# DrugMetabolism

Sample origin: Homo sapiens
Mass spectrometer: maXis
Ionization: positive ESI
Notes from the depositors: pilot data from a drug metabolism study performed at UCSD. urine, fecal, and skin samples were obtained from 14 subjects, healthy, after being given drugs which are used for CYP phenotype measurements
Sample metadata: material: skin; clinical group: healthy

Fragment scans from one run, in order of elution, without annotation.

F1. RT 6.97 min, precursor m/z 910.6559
(117.089, 100)|(175.130, 94)|(233.174, 93)|(157.121, 53)
(349.262, 52)|(908.599, 51)|(99.077, 47)|(909.099, 45)
(291.214, 45)|(115.072, 45)|(166.128, 40)|(137.105, 36)
(204.154, 34)|(159.137, 29)|(291.718, 28)|(262.198, 28)
(407.300, 27)|(483.358, 26)

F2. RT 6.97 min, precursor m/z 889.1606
(244.165, 100)|(175.132, 98)|(186.123, 97)|(117.089, 94)
(621.419, 92)|(737.501, 89)|(273.187, 88)|(215.147, 68)
(679.456, 66)|(157.121, 64)|(302.209, 62)|(563.378, 59)
(447.294, 55)|(331.229, 54)|(795.544, 54)|(233.175, 53)
(505.334, 53)|(101.092, 52)

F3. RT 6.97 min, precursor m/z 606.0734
(227.201, 100)|(175.133, 48)|(155.074, 46)|(233.174, 45)
(117.090, 40)|(175.090, 38)|(213.122, 37)|(137.107, 34)
(328.176, 34)|(233.112, 32)|(261.133, 31)|(415.240, 29)
(213.785, 28)|(99.079, 28)|(603.494, 28)|(186.123, 27)
(386.215, 26)|(157.103, 25)

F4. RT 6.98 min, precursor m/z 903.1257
(903.124, 100)|(900.141, 13)|(900.648, 12)|(901.146, 6)
(175.134, 3)|(505.341, 3)|(273.186, 3)|(737.506, 3)
(679.456, 2)|(563.378, 2)|(233.174, 2)|(447.292, 2)
(621.420, 2)|(795.550, 2)|(186.125, 2)|(389.251, 1)
(215.144, 1)|(244.163, 1)

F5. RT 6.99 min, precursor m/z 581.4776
(581.472, 100)|(579.497, 7)|(578.648, 6)|(299.257, 5)
(281.252, 3)|(97.098, 3)|(564.517, 3)|(228.206, 3)
(241.006, 3)|(315.137, 3)|(337.102, 3)|(426.082, 3)
(164.079, 3)|(521.033, 3)|(222.007, 2)|(225.196, 2)
(438.308, 2)|(233.157, 2)

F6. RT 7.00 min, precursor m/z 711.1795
(365.135, 100)|(707.574, 92)|(366.142, 47)|(708.589, 45)
(709.579, 32)|(175.132, 28)|(186.123, 22)|(117.087, 19)
(224.171, 19)|(447.293, 15)|(709.460, 14)|(367.131, 14)
(139.070, 13)|(233.179, 13)|(99.077, 11)|(137.108, 11)
(227.198, 10)|(269.251, 10)

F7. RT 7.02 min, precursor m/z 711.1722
(365.137, 100)|(707.577, 89)|(708.582, 63)|(366.145, 51)
(709.589, 42)|(175.132, 39)|(233.176, 22)|(115.070, 21)
(166.126, 20)|(367.143, 13)|(117.088, 13)|(517.823, 12)
(81.027, 12)|(195.152, 12)|(215.147, 12)|(397.378, 10)
(137.100, 10)|(251.065, 9)

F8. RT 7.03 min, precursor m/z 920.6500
(917.118, 100)|(917.619, 66)|(331.230, 64)|(302.208, 60)
(175.130, 48)|(563.378, 47)|(117.088, 42)|(273.189, 40)
(621.417, 40)|(677.451, 39)|(101.092, 39)|(389.258, 35)
(157.117, 34)|(115.071, 33)|(87.041, 32)|(916.623, 32)
(186.123, 31)|(737.499, 30)

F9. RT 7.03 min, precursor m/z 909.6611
(175.132, 100)|(233.176, 73)|(117.088, 62)|(291.216, 58)
(115.072, 46)|(262.197, 35)|(137.106, 31)|(108.084, 29)
(204.158, 24)|(349.271, 24)|(87.040, 23)|(166.125, 22)
(291.720, 22)|(215.164, 19)|(195.149, 17)|(907.132, 17)
(157.127, 17)|(200.120, 15)

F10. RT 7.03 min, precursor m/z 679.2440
(365.137, 100)|(337.105, 47)|(366.138, 22)|(338.104, 8)
(233.179, 6)|(284.267, 5)|(283.265, 4)|(367.149, 4)
(339.111, 3)

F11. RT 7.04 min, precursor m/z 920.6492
(917.108, 100)|(916.612, 97)|(244.165, 76)|(917.621, 61)
(175.131, 61)|(273.187, 54)|(233.175, 50)|(302.204, 49)
(243.156, 47)|(621.413, 44)|(115.071, 42)|(737.501, 42)
(117.089, 39)|(215.145, 37)|(679.455, 36)|(331.229, 35)
(302.707, 34)|(101.096, 33)

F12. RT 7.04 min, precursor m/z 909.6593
(175.132, 100)|(233.173, 90)|(117.088, 61)|(291.217, 51)
(99.077, 39)|(101.094, 38)|(115.073, 38)|(262.195, 31)
(166.128, 31)|(108.086, 27)|(349.257, 26)|(204.151, 25)
(157.119, 24)|(137.104, 22)|(367.269, 22)|(215.167, 21)
(224.170, 19)|(320.740, 17)

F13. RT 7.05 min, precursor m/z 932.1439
(932.146, 100)|(930.640, 81)|(929.658, 22)|(929.151, 16)
(930.167, 13)|(737.496, 12)|(186.124, 12)|(928.639, 11)
(175.132, 10)|(928.160, 8)|(505.348, 7)|(389.255, 7)
(853.593, 7)|(563.375, 7)|(87.041, 7)|(889.985, 7)
(280.175, 7)|(677.440, 6)

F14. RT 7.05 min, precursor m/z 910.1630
(117.088, 100)|(233.176, 98)|(175.132, 92)|(291.217, 69)
(204.153, 55)|(262.196, 46)|(115.072, 45)|(101.093, 44)
(99.077, 31)|(195.150, 28)|(159.138, 28)|(349.257, 27)
(87.040, 25)|(166.124, 23)|(137.107, 22)|(367.263, 18)
(425.309, 17)|(320.235, 17)

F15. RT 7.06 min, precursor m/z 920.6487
(917.126, 100)|(916.622, 93)|(917.620, 87)|(186.121, 62)
(117.088, 54)|(175.131, 52)|(115.073, 50)|(233.176, 43)
(918.125, 42)|(389.264, 41)|(244.167, 40)|(331.229, 40)
(273.186, 40)|(619.402, 37)|(101.094, 36)|(679.458, 34)
(302.211, 34)|(215.144, 32)

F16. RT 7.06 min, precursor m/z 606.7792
(117.089, 100)|(175.136, 73)|(233.176, 49)|(108.083, 36)
(137.104, 29)|(291.220, 28)|(349.253, 19)|(251.189, 17)
(99.079, 16)|(157.120, 15)|(87.041, 15)|(483.351, 15)
(115.073, 13)|(166.122, 12)|(365.150, 12)|(176.136, 11)
(485.362, 9)|(603.431, 9)

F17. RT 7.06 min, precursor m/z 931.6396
(931.640, 100)|(929.153, 12)|(929.669, 11)|(928.651, 8)
(928.161, 7)|(233.172, 6)|(621.409, 5)|(302.207, 4)
(737.502, 4)|(291.221, 4)|(389.244, 4)|(920.653, 4)
(679.469, 4)|(447.289, 3)|(349.255, 3)|(793.512, 3)
(795.542, 3)|(853.592, 3)

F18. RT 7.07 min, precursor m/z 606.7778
(117.088, 100)|(175.131, 81)|(137.104, 49)|(233.175, 48)
(108.083, 40)|(115.074, 22)|(166.124, 21)|(87.039, 17)
(195.150, 16)|(291.216, 16)|(157.120, 16)|(99.077, 15)
(101.091, 11)|(425.307, 10)|(227.202, 9)|(261.113, 8)
(79.062, 7)|(176.133, 7)

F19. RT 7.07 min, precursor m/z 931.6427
(931.637, 100)|(929.666, 14)|(929.169, 11)|(928.662, 7)
(795.536, 6)|(447.290, 6)|(679.455, 4)|(233.170, 4)
(854.582, 4)|(244.154, 3)|(235.161, 3)|(738.513, 3)
(930.078, 3)|(737.506, 3)|(563.364, 3)|(796.541, 3)
(389.268, 2)|(563.410, 2)

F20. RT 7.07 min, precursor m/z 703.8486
(365.136, 100)|(108.084, 48)|(233.176, 27)|(175.133, 25)
(117.087, 25)|(166.126, 24)|(99.076, 22)|(366.139, 20)
(291.213, 17)|(115.073, 16)|(101.091, 16)|(309.277, 12)
(176.133, 12)|(204.156, 11)|(137.103, 9)|(232.118, 9)
(701.562, 9)|(355.289, 8)

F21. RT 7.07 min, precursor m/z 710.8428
(365.139, 100)|(707.575, 77)|(366.139, 47)|(708.582, 39)
(117.089, 28)|(137.104, 24)|(233.176, 24)|(166.124, 21)
(708.513, 16)|(175.127, 16)|(195.149, 12)|(367.148, 11)
(108.083, 11)|(389.250, 9)|(244.168, 9)|(621.419, 9)
(99.079, 8)|(318.226, 8)

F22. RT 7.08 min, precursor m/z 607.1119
(117.088, 100)|(108.082, 76)|(175.133, 59)|(233.175, 50)
(115.073, 46)|(137.105, 44)|(166.126, 24)|(291.215, 19)
(157.121, 18)|(118.090, 14)|(99.076, 14)|(87.041, 14)
(176.134, 13)|(101.092, 12)|(195.148, 11)|(309.224, 11)
(234.176, 9)|(366.142, 8)

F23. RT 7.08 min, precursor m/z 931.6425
(931.640, 100)|(929.663, 15)|(929.159, 12)|(928.659, 3)
(621.425, 3)|(117.087, 3)|(796.537, 3)|(244.169, 3)
(737.497, 3)|(273.186, 3)|(679.463, 2)|(853.592, 2)
(157.104, 2)|(447.293, 2)|(795.540, 2)|(563.374, 2)
(175.132, 2)|(331.222, 2)

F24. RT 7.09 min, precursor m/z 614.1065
(108.083, 100)|(117.089, 85)|(137.104, 75)|(175.132, 61)
(186.122, 51)|(115.073, 51)|(233.173, 41)|(215.147, 40)
(283.264, 37)|(273.186, 32)|(99.075, 32)|(87.040, 31)
(195.147, 30)|(253.195, 30)|(195.803, 23)|(196.137, 23)
(244.166, 22)|(389.248, 22)

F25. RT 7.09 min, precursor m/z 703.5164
(365.136, 100)|(117.088, 75)|(175.130, 66)|(233.175, 28)
(108.082, 23)|(115.071, 21)|(166.126, 18)|(99.075, 15)
(366.138, 15)|(291.218, 12)|(118.091, 11)|(309.285, 10)
(234.178, 10)|(195.149, 10)|(137.103, 9)|(87.039, 8)
(159.136, 8)|(425.313, 8)

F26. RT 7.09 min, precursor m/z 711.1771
(707.584, 100)|(365.136, 90)|(366.138, 73)|(708.581, 73)
(117.088, 38)|(175.130, 35)|(195.148, 33)|(233.176, 31)
(137.106, 29)|(224.168, 25)|(291.216, 22)|(108.081, 21)
(157.121, 20)|(389.273, 17)|(367.143, 17)|(331.231, 16)
(709.576, 15)|(215.153, 14)

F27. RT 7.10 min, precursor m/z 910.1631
(175.133, 100)|(233.174, 99)|(117.088, 88)|(291.216, 62)
(262.195, 48)|(204.155, 45)|(108.082, 41)|(137.105, 37)
(166.127, 34)|(115.072, 31)|(101.092, 28)|(195.150, 27)
(157.122, 27)|(349.259, 26)|(159.137, 23)|(87.040, 19)
(320.741, 18)|(541.396, 17)

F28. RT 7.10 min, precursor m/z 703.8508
(365.137, 100)|(117.089, 40)|(108.082, 29)|(175.130, 28)
(99.077, 26)|(233.177, 25)|(115.072, 18)|(204.156, 14)
(366.135, 14)|(291.215, 11)|(166.125, 11)|(101.090, 10)
(157.124, 8)|(299.245, 7)|(83.088, 6)|(367.270, 6)
(407.300, 6)|(118.093, 6)

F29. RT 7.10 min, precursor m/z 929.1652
(929.161, 100)|(737.501, 51)|(621.417, 46)|(186.124, 40)
(175.129, 29)|(445.283, 25)|(99.078, 24)|(447.288, 24)
(215.142, 24)|(360.255, 23)|(795.544, 23)|(273.190, 21)
(360.750, 21)|(302.209, 21)|(796.560, 21)|(920.641, 21)
(619.397, 19)|(677.443, 19)

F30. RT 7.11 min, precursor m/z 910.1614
(175.132, 100)|(233.174, 74)|(291.217, 47)|(117.088, 46)
(101.093, 34)|(262.196, 32)|(349.260, 30)|(204.154, 29)
(108.083, 28)|(157.121, 28)|(137.106, 23)|(115.073, 23)
(166.127, 22)|(99.077, 22)|(320.237, 18)|(159.139, 17)
(87.040, 15)|(195.150, 14)

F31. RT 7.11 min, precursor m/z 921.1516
(244.164, 100)|(117.089, 99)|(302.207, 96)|(737.502, 92)
(273.188, 88)|(186.122, 84)|(447.291, 78)|(621.417, 76)
(175.132, 73)|(679.459, 71)|(215.144, 71)|(795.547, 66)
(233.173, 62)|(505.333, 61)|(389.254, 56)|(917.119, 54)
(563.375, 51)|(360.249, 50)

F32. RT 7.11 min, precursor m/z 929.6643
(929.664, 100)|(795.545, 32)|(186.123, 30)|(233.177, 27)
(679.461, 27)|(115.074, 23)|(563.384, 22)|(737.506, 22)
(928.159, 21)|(175.135, 21)|(157.121, 20)|(621.413, 19)
(117.086, 19)|(389.258, 19)|(101.094, 19)|(447.288, 16)
(564.388, 14)|(680.461, 14)

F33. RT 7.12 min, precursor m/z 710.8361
(365.137, 100)|(707.577, 73)|(366.141, 54)|(708.583, 54)
(117.089, 42)|(175.133, 33)|(166.131, 19)|(108.082, 19)
(234.830, 18)|(233.173, 18)|(680.460, 16)|(195.149, 15)
(101.094, 14)|(224.169, 13)|(157.118, 13)|(389.267, 13)
(215.148, 12)|(115.077, 12)

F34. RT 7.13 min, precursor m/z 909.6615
(175.132, 100)|(233.176, 95)|(117.088, 79)|(291.217, 66)
(262.197, 52)|(204.155, 41)|(157.121, 32)|(349.260, 32)
(99.077, 30)|(137.106, 29)|(166.127, 28)|(108.083, 26)
(115.073, 24)|(87.040, 24)|(159.135, 23)|(320.239, 21)
(101.092, 20)|(234.178, 15)

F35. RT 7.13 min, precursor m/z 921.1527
(273.188, 100)|(233.174, 89)|(302.206, 89)|(244.166, 85)
(563.376, 78)|(679.464, 75)|(331.229, 73)|(117.088, 72)
(186.123, 72)|(175.133, 68)|(737.501, 68)|(215.146, 61)
(505.339, 61)|(621.422, 60)|(157.120, 52)|(795.545, 51)
(159.137, 46)|(101.093, 45)

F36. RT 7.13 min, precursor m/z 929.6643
(929.668, 100)|(679.462, 43)|(795.556, 40)|(117.088, 40)
(563.375, 35)|(621.419, 34)|(737.493, 32)|(157.123, 29)
(505.332, 29)|(175.131, 28)|(680.454, 26)|(911.631, 25)
(215.146, 23)|(389.251, 23)|(87.039, 22)|(233.175, 22)
(853.585, 22)|(927.184, 22)

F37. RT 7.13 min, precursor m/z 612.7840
(117.087, 100)|(175.133, 72)|(233.175, 70)|(108.083, 66)
(186.125, 53)|(447.295, 50)|(215.149, 50)|(137.104, 41)
(166.125, 30)|(157.121, 30)|(563.379, 26)|(81.027, 25)
(283.265, 23)|(185.113, 23)|(115.072, 23)|(87.040, 22)
(505.340, 20)|(99.076, 19)

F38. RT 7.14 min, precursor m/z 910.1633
(233.176, 100)|(175.132, 95)|(117.088, 67)|(137.104, 54)
(291.217, 52)|(262.196, 51)|(108.082, 45)|(157.120, 37)
(166.127, 34)|(204.152, 32)|(115.073, 31)|(101.093, 29)
(99.077, 28)|(349.258, 27)|(159.136, 24)|(195.147, 23)
(320.238, 20)|(87.040, 14)

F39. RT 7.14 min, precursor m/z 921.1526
(273.187, 100)|(244.166, 94)|(302.210, 85)|(505.337, 79)
(795.545, 76)|(175.132, 74)|(186.124, 70)|(389.251, 69)
(215.144, 67)|(737.498, 67)|(447.293, 65)|(563.378, 64)
(233.174, 63)|(621.419, 62)|(679.460, 60)|(99.077, 57)
(117.088, 53)|(853.588, 50)

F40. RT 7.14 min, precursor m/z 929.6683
(929.658, 100)|(679.454, 37)|(737.505, 32)|(244.168, 30)
(505.335, 26)|(621.418, 25)|(215.145, 24)|(563.371, 23)
(175.136, 22)|(927.190, 22)|(186.124, 20)|(853.575, 20)
(157.103, 19)|(795.548, 16)|(157.122, 15)|(273.183, 13)
(622.421, 12)|(796.547, 12)

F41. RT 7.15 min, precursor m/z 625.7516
(622.029, 100)|(623.031, 77)|(624.034, 13)|(540.008, 8)
(541.009, 4)|(477.989, 4)|(475.995, 3)

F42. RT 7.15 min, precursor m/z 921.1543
(215.145, 100)|(273.187, 100)|(244.166, 96)|(302.209, 90)
(117.089, 88)|(186.123, 79)|(331.230, 75)|(175.132, 71)
(621.420, 64)|(563.378, 61)|(679.465, 61)|(737.500, 58)
(389.264, 52)|(447.295, 50)|(302.708, 48)|(101.093, 48)
(505.337, 46)|(233.175, 45)

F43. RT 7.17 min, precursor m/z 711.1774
(365.139, 100)|(117.088, 74)|(108.083, 69)|(175.131, 63)
(137.104, 47)|(166.127, 46)|(233.174, 45)|(366.139, 44)
(186.123, 44)|(707.577, 43)|(99.078, 40)|(708.583, 38)
(115.074, 38)|(215.148, 34)|(273.187, 28)|(195.146, 26)
(447.290, 22)|(679.457, 22)

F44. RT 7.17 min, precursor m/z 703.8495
(117.088, 100)|(365.135, 78)|(175.132, 62)|(233.177, 48)
(108.084, 37)|(87.040, 28)|(137.103, 24)|(115.074, 21)
(291.220, 21)|(99.078, 17)|(157.121, 14)|(255.237, 11)
(204.152, 11)|(176.130, 11)|(79.060, 10)|(195.145, 9)
(173.117, 9)|(118.091, 9)

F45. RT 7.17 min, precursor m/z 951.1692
(175.131, 100)|(679.462, 84)|(233.173, 78)|(273.191, 74)
(244.165, 72)|(331.232, 72)|(117.087, 61)|(215.143, 52)
(621.417, 51)|(737.519, 50)|(302.211, 47)|(360.248, 44)
(476.330, 39)|(795.546, 36)|(563.375, 36)|(186.123, 35)
(157.120, 33)|(447.296, 32)

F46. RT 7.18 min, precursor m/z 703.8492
(117.088, 100)|(175.132, 87)|(365.137, 75)|(108.083, 44)
(233.172, 36)|(166.125, 32)|(99.077, 27)|(137.105, 26)
(115.073, 24)|(87.041, 20)|(204.152, 20)|(195.147, 16)
(157.121, 15)|(101.094, 14)|(118.091, 11)|(425.308, 10)
(234.182, 9)|(291.214, 9)

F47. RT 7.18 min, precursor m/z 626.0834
(623.031, 100)|(622.028, 21)|(624.034, 16)|(541.005, 5)

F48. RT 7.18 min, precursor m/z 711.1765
(365.135, 100)|(117.090, 81)|(175.134, 77)|(137.104, 62)
(233.173, 60)|(215.146, 46)|(366.142, 44)|(206.136, 43)
(108.082, 40)|(115.072, 39)|(101.092, 35)|(195.801, 35)
(708.589, 33)|(563.371, 32)|(234.832, 31)|(679.461, 30)
(195.148, 29)|(291.218, 29)

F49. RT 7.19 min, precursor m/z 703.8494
(175.132, 100)|(117.087, 92)|(365.136, 70)|(166.127, 46)
(108.083, 45)|(233.177, 39)|(137.106, 32)|(99.077, 25)
(115.073, 25)|(157.122, 24)|(87.041, 24)|(291.218, 21)
(195.147, 16)|(176.133, 14)|(101.092, 13)|(366.139, 13)
(234.181, 12)|(407.303, 11)

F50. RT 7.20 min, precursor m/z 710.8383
(365.136, 100)|(117.088, 62)|(366.139, 45)|(137.105, 35)
(447.295, 34)|(233.175, 34)|(166.125, 30)|(195.146, 29)
(175.134, 24)|(108.083, 23)|(707.574, 22)|(115.071, 22)
(679.464, 21)|(215.149, 18)|(99.079, 18)|(157.101, 15)
(389.255, 14)|(157.119, 13)

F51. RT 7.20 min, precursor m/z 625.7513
(622.029, 100)|(623.032, 77)|(624.032, 13)|(540.007, 9)
(558.020, 4)|(475.992, 3)|(477.991, 3)|(393.969, 3)

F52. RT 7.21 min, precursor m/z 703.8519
(117.089, 100)|(365.138, 99)|(175.131, 93)|(137.107, 51)
(108.083, 40)|(195.146, 36)|(366.142, 30)|(233.175, 27)
(101.094, 23)|(349.258, 22)|(291.216, 20)|(87.040, 19)
(115.074, 19)|(367.273, 19)|(166.124, 16)|(99.076, 16)
(483.355, 14)|(176.131, 12)

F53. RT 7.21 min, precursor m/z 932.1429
(932.144, 100)|(929.669, 11)|(929.162, 11)|(930.166, 6)
(679.462, 4)|(621.419, 3)|(186.125, 2)|(389.254, 2)
(737.498, 2)|(447.294, 2)|(117.090, 2)|(233.177, 2)
(738.509, 2)|(853.597, 2)|(795.542, 2)|(115.072, 2)
(175.135, 2)|(157.117, 2)

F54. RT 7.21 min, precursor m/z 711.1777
(117.089, 100)|(365.135, 91)|(175.131, 81)|(233.173, 78)
(366.140, 66)|(108.083, 61)|(101.093, 47)|(244.168, 42)
(621.422, 42)|(137.106, 38)|(115.073, 37)|(186.125, 34)
(224.169, 34)|(317.897, 33)|(707.581, 32)|(157.121, 32)
(166.126, 32)|(195.152, 28)

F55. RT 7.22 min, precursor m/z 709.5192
(365.137, 100)|(366.139, 33)|(117.089, 23)|(175.132, 21)
(707.576, 21)|(137.105, 20)|(108.082, 16)|(233.172, 15)
(186.122, 13)|(215.149, 12)|(389.251, 11)|(166.126, 11)
(244.165, 10)|(563.370, 10)|(195.150, 10)|(505.334, 9)
(206.144, 9)|(115.077, 9)

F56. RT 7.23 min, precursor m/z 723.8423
(117.089, 100)|(232.118, 74)|(101.093, 66)|(663.451, 65)
(193.769, 62)|(175.132, 57)|(438.289, 45)|(233.175, 45)
(108.086, 42)|(262.131, 41)|(194.107, 40)|(607.399, 37)
(306.206, 32)|(721.493, 31)|(213.790, 31)|(621.418, 30)
(176.137, 28)|(308.084, 27)

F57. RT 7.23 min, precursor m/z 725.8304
(725.831, 100)|(117.087, 34)|(233.178, 28)|(175.133, 24)
(663.449, 23)|(290.160, 21)|(137.105, 18)|(247.834, 18)
(157.102, 18)|(115.073, 17)|(328.179, 16)|(679.459, 15)
(496.326, 15)|(244.167, 14)|(551.326, 14)|(118.093, 13)
(607.390, 13)|(723.858, 13)

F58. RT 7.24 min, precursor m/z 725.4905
(725.494, 100)|(175.132, 25)|(117.087, 22)|(137.103, 16)
(664.468, 15)|(663.461, 15)|(157.121, 15)|(101.091, 14)
(233.178, 13)|(363.916, 12)|(108.083, 12)|(408.252, 11)
(563.375, 10)|(194.110, 10)|(290.160, 9)|(262.136, 9)
(203.089, 9)|(300.156, 8)

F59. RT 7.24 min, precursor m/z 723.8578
(663.452, 100)|(175.132, 86)|(117.088, 64)|(325.218, 34)
(721.597, 32)|(439.214, 30)|(186.120, 29)|(496.335, 29)
(99.080, 28)|(193.775, 27)|(195.150, 26)|(81.029, 24)
(215.146, 24)|(247.829, 24)|(252.149, 24)|(409.258, 23)
(553.409, 23)|(607.384, 23)

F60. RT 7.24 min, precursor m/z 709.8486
(365.136, 100)|(166.128, 25)|(108.083, 22)|(117.088, 20)
(707.578, 17)|(99.078, 15)|(233.177, 14)|(137.104, 14)
(366.141, 14)|(175.131, 14)|(291.220, 12)|(273.190, 11)
(215.148, 11)|(563.378, 10)|(244.168, 9)|(157.107, 9)
(235.167, 9)|(195.146, 9)

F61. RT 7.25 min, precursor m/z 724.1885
(117.086, 100)|(233.175, 99)|(664.460, 82)|(108.082, 81)
(175.132, 80)|(286.862, 59)|(306.204, 59)|(193.770, 58)
(663.448, 56)|(99.078, 53)|(166.127, 50)|(305.869, 49)
(495.257, 48)|(262.136, 48)|(722.592, 42)|(409.271, 41)
(337.112, 39)|(291.162, 38)

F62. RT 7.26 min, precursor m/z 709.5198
(365.138, 100)|(366.142, 29)|(117.089, 23)|(233.175, 18)
(108.084, 15)|(137.107, 14)|(175.130, 14)|(215.148, 13)
(195.146, 13)|(707.580, 11)|(621.409, 11)|(157.121, 10)
(186.121, 10)|(101.094, 10)|(166.127, 9)|(99.074, 9)
(195.803, 8)|(115.070, 8)

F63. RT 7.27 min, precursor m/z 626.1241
(623.031, 100)|(624.034, 19)|(622.028, 16)|(108.084, 6)
(541.009, 4)|(117.090, 3)|(175.132, 3)

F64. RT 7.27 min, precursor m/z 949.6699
(946.146, 100)|(945.645, 62)|(175.130, 46)|(946.646, 38)
(117.089, 31)|(561.362, 28)|(244.165, 27)|(447.295, 27)
(505.335, 24)|(679.467, 22)|(186.121, 21)|(157.119, 19)
(302.209, 18)|(115.072, 17)|(621.420, 17)|(101.092, 17)
(99.079, 17)|(737.504, 16)

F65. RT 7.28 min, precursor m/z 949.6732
(945.638, 100)|(946.148, 67)|(117.088, 63)|(175.132, 53)
(186.125, 52)|(946.643, 51)|(621.417, 44)|(795.555, 31)
(215.145, 31)|(159.136, 30)|(447.294, 28)|(561.366, 27)
(115.070, 27)|(563.382, 27)|(947.142, 27)|(302.714, 26)
(244.168, 25)|(157.108, 24)

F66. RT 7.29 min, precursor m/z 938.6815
(175.132, 100)|(117.089, 66)|(233.178, 49)|(166.129, 46)
(320.238, 45)|(101.092, 35)|(115.072, 35)|(262.196, 32)
(159.135, 30)|(137.104, 29)|(204.156, 27)|(99.077, 26)
(157.125, 24)|(599.442, 23)|(465.345, 21)|(316.209, 19)
(108.086, 19)|(231.157, 17)

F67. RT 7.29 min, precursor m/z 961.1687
(961.166, 100)|(959.660, 31)|(958.185, 21)|(958.687, 19)
(795.532, 8)|(738.515, 6)|(273.187, 6)|(959.170, 6)
(99.073, 6)|(233.175, 5)|(447.297, 5)|(959.525, 4)
(505.335, 4)|(957.657, 4)|(959.277, 3)|(389.262, 3)
(357.772, 3)|(177.124, 3)

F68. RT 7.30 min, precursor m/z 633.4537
(175.131, 100)|(117.088, 65)|(108.082, 56)|(166.129, 53)
(137.104, 49)|(283.264, 38)|(195.806, 36)|(447.297, 29)
(87.040, 27)|(157.122, 25)|(215.145, 25)|(621.419, 25)
(505.328, 24)|(389.252, 23)|(115.070, 20)|(291.220, 19)
(253.846, 19)|(176.792, 18)

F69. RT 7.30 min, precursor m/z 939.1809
(233.174, 100)|(117.089, 75)|(175.135, 56)|(166.125, 42)
(349.262, 34)|(115.072, 29)|(262.195, 28)|(87.040, 27)
(291.214, 25)|(157.117, 25)|(320.240, 24)|(101.093, 24)
(204.152, 23)|(231.157, 20)|(425.312, 19)|(99.075, 17)
(176.128, 16)|(378.285, 14)

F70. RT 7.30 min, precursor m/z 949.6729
(946.139, 100)|(117.088, 99)|(945.637, 94)|(273.186, 71)
(946.643, 71)|(175.132, 56)|(99.077, 55)|(215.146, 49)
(186.124, 44)|(233.175, 44)|(737.508, 41)|(115.072, 41)
(679.455, 39)|(244.164, 35)|(563.378, 33)|(505.336, 33)
(795.555, 32)|(206.139, 32)

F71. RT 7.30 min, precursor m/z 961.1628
(961.166, 100)|(959.655, 33)|(958.182, 15)|(958.683, 9)
(99.076, 6)|(796.543, 5)|(175.132, 4)|(186.124, 4)
(795.529, 3)|(177.118, 3)|(447.299, 3)|(117.088, 3)
(737.501, 3)|(505.331, 3)|(853.610, 3)|(957.671, 3)
(621.426, 3)|(679.467, 3)

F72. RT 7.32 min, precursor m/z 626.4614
(623.031, 100)|(624.035, 26)|(117.088, 21)|(108.083, 15)
(175.132, 13)|(137.105, 11)|(233.176, 9)|(166.127, 6)
(541.010, 5)|(622.033, 5)|(195.147, 5)|(99.077, 5)
(245.935, 4)|(157.120, 4)|(291.219, 4)|(115.073, 3)
(101.095, 3)

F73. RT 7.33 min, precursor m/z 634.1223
(108.082, 100)|(175.132, 59)|(233.175, 50)|(117.086, 48)
(166.127, 46)|(115.073, 35)|(505.342, 35)|(137.105, 34)
(283.264, 34)|(87.041, 30)|(99.077, 29)|(215.145, 28)
(186.124, 26)|(224.170, 26)|(447.290, 26)|(196.141, 24)
(101.093, 20)|(448.293, 20)

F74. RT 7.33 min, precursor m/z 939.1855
(233.176, 100)|(175.132, 80)|(117.089, 69)|(291.217, 60)
(262.195, 56)|(115.073, 50)|(99.077, 43)|(137.104, 35)
(204.154, 30)|(157.121, 27)|(108.083, 26)|(87.039, 25)
(166.128, 22)|(101.092, 19)|(282.208, 18)|(483.359, 16)
(425.311, 16)|(215.163, 15)
